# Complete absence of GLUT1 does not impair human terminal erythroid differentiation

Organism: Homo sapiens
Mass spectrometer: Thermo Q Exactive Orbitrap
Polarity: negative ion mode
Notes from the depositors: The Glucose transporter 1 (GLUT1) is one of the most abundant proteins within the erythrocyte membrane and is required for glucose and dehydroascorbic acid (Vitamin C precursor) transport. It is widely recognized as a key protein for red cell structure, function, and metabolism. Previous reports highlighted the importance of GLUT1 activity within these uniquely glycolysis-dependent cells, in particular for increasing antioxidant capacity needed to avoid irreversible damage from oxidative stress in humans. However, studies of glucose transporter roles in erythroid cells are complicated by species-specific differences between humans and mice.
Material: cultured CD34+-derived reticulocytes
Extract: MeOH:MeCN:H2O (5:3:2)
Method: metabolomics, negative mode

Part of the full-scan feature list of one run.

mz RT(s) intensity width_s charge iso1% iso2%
204.9433 89 1.4e4 8 - - -
174.9688 89 1.2e4 7 - - -
240.9105 89 6.7e3 5 - - -
254.9262 89 5.3e3 7 - - -
192.0657 89 5.1e3 5 - - -
228.9314 89 4.0e3 40 - - -
212.9154 89 3.7e3 11 - - -
246.9809 89 3.3e3 6 - - -
210.9208 89 2.7e3 17 - - -
152.9381 89 2.6e3 3 - - -
210.9579 89 2.5e3 14 - - -
190.9639 89 2.3e3 5 - - -
174.8862 89 2.3e3 18 - - -
236.9918 89 2.2e3 16 - - -
216.0541 89 2.0e3 8 - - -
220.9130 89 1.9e3 16 - - -
239.8709 89 1.9e3 17 - - -
181.0084 89 1.8e3 28 - - -
194.9144 89 1.6e3 6 - - -
154.0610 90 2.6e3 3 - - -
212.9859 90 1.8e3 2 - - -
137.0343 90 1.4e3 3 - - -
463.1137 90 2.2e3 17 - - -
196.8683 90 1.7e3 8 - - -
299.0438 90 1.6e3 10 - - -
804.1062 90 1.5e3 14 - - -
239.0771 91 2.1e3 6 - - -
197.0035 91 1.9e3 12 - - -
236.8700 91 1.9e3 15 - - -
137.8905 91 3.4e3 9 - - -
377.0038 91 1.7e3 9 - - -
234.8717 92 2.8e3 27 - - -
449.0431 92 1.9e3 15 - - -
147.0187 92 1.7e3 8 - - -
150.9146 92 1.6e3 8 - - -
208.0608 92 3.3e3 6 - - -
222.9363 92 2.7e3 13 - - -
90.9698 93 5.8e3 28 - - -
118.8983 93 3.5e3 16 - - -
90.9343 93 1.6e3 10 - - -
